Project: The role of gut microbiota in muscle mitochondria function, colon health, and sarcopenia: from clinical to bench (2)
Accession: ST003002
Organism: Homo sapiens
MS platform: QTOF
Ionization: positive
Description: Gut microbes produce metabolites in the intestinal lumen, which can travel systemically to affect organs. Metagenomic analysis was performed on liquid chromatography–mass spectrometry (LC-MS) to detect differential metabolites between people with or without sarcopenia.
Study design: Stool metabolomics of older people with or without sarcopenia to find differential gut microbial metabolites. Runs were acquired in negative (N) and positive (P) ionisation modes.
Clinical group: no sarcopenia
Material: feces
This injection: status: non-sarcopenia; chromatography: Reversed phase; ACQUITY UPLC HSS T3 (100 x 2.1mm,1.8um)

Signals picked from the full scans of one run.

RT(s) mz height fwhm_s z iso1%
415 359.183 1.2e3 4 - -
421 333.203 1.2e3 66 - -
425 298.273 1.4e3 4 - -
426 358.295 3.4e3 4 1 16
427 189.091 1.2e3 3 - -
433 302.306 8.5e4 3 1 11
436 346.332 1.3e4 3 1 15
436 300.290 1.4e3 4 - -
441 415.212 1.0e4 3 1 18
441 437.193 4.0e3 3 1 27
441 180.979 1.6e3 126 - -
441 432.237 1.1e3 3 - -
452 300.290 5.2e3 3 1 18
452 282.279 2.1e3 3 1 17
455 393.287 1.8e5 3 1 15
455 376.260 7.3e4 3 1 15
455 398.242 5.7e4 3 1 15
455 773.493 2.3e4 2 1 35
455 751.510 4.1e3 2 1 43
455 414.215 2.6e3 3 - -
455 768.536 1.3e3 2 1 40
455 421.317 1.2e3 4 1 27
457 939.447 1.2e3 2 1 55
459 391.284 1.9e3 3 1 22
459 413.266 1.7e3 3 - -
463 460.269 1.7e3 5 1 29
463 473.264 1.2e3 5 1 37
464 415.213 1.2e5 3 1 17
464 432.239 7.1e4 3 1 17
464 437.194 4.0e4 4 1 16
464 453.167 1.2e4 3 1 20
464 119.085 6.9e3 4 1 9
464 851.395 3.3e3 2 1 44
464 281.138 2.6e3 4 1 16
464 135.080 2.5e3 3 - -
464 91.055 1.2e3 4 - -
467 302.305 2.2e3 11 1 19
472 304.300 2.6e3 4 1 19
473 513.355 2.9e3 3 1 29
476 209.154 1.6e3 3 - -
